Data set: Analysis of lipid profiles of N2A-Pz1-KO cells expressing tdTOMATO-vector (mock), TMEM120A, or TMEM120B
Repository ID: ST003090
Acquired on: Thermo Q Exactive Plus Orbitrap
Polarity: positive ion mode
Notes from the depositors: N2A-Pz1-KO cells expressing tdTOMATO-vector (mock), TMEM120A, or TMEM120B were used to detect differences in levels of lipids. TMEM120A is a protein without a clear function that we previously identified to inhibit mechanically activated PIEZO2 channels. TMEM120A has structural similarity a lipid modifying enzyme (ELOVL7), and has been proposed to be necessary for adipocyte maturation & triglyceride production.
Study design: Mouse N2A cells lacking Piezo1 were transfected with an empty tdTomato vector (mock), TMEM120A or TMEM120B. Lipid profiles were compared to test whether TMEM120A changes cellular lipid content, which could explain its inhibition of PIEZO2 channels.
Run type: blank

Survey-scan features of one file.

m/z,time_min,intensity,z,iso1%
390.321,9.06,2.1e4,-,-
360.310,9.07,5.4e4,-,-
333.282,9.07,4.5e4,-,-
427.302,9.07,1.6e4,-,-
337.314,9.07,1.6e4,-,-
344.226,9.07,1.3e4,-,-
450.415,9.07,1.3e4,-,-
334.258,9.08,1.6e4,-,-
345.263,9.08,1.5e4,-,-
513.419,9.09,4.9e4,-,-
322.274,9.09,1.8e4,-,-
384.274,9.09,1.8e4,-,-
380.352,9.10,4.4e4,-,-
367.245,9.10,3.1e4,-,-
325.177,9.10,2.5e4,-,-
632.436,9.10,2.1e4,-,-
834.614,9.10,1.4e4,-,-
432.368,9.10,1.3e4,-,-
631.449,9.10,1.3e4,-,-
458.347,9.10,4.2e4,-,-
446.347,9.10,2.5e4,-,-
376.305,9.10,2.4e4,-,-
367.209,9.10,2.1e4,-,-
317.247,9.10,1.4e4,-,-
375.329,9.11,4.1e4,-,-
317.287,9.11,1.9e4,-,-
412.414,9.11,1.9e4,-,-
362.253,9.11,1.5e4,-,-
746.562,9.12,3.5e4,1,52
314.276,9.12,2.6e4,-,-
402.336,9.12,1.8e4,-,-
306.027,9.12,1.5e4,-,-
432.332,9.13,4.0e4,-,-
312.297,9.13,3.3e4,-,-
388.320,9.13,2.6e4,-,-
418.316,9.13,1.4e4,-,-
430.316,9.13,1.4e4,-,-
350.217,9.13,1.3e4,-,-
304.030,9.14,2.0e4,-,-
609.436,9.14,1.5e4,2,79
324.201,9.14,1.5e4,-,-
357.147,9.14,1.4e4,-,-
341.267,9.14,1.3e4,-,-
526.431,9.14,1.3e4,-,-
315.231,9.15,1.6e4,-,-
300.290,9.15,1.6e4,-,-
315.193,9.15,1.5e4,-,-
391.206,9.15,1.5e4,-,-
314.269,9.16,5.1e4,-,-
327.159,9.16,3.2e4,-,-
306.251,9.16,2.5e4,-,-
790.588,9.16,2.4e4,-,-
343.284,9.16,2.4e4,-,-
587.424,9.16,1.9e4,-,-
362.957,9.16,1.5e4,-,-
311.240,9.17,3.8e4,-,-
398.399,9.17,2.8e4,-,-
703.539,9.17,2.4e4,-,-
379.246,9.17,1.7e4,-,-
336.217,9.17,3.6e4,-,-
338.269,9.17,2.1e4,-,-
307.262,9.17,1.9e4,-,-
412.378,9.18,2.3e4,-,-
389.345,9.18,1.6e4,-,-
702.535,9.19,5.2e4,-,-
471.248,9.19,4.4e4,-,-
414.263,9.19,2.9e4,-,-
485.112,9.19,2.6e4,-,-
428.279,9.19,2.3e4,-,-
588.410,9.19,2.1e4,-,-
359.279,9.19,1.5e4,-,-
435.040,9.19,1.5e4,-,-
305.209,9.19,1.4e4,-,-
338.290,9.19,1.3e4,-,-
445.120,9.20,4.2e4,1,35
394.182,9.20,3.5e4,-,-
457.233,9.20,3.2e4,-,-
508.188,9.20,2.6e4,-,-
420.310,9.20,1.5e4,-,-
362.362,9.20,1.3e4,-,-
406.294,9.21,3.7e4,-,-
329.324,9.21,2.2e4,-,-
655.001,9.21,1.4e4,-,-
371.101,9.22,4.5e4,1,25
414.321,9.22,4.2e4,1,35
306.255,9.22,4.1e4,-,-
482.153,9.22,3.8e4,-,-
319.224,9.22,3.1e4,-,-
358.331,9.22,2.9e4,-,-
359.363,9.22,1.9e4,-,-
386.151,9.22,1.7e4,-,-
391.106,9.22,1.4e4,-,-
587.926,9.22,1.4e4,-,-
390.357,9.23,5.2e4,-,-
481.156,9.23,4.7e4,-,-
341.172,9.23,3.6e4,-,-
349.141,9.23,2.4e4,-,-
317.316,9.23,1.5e4,-,-
364.248,9.23,2.6e4,-,-
446.383,9.23,1.3e4,-,-
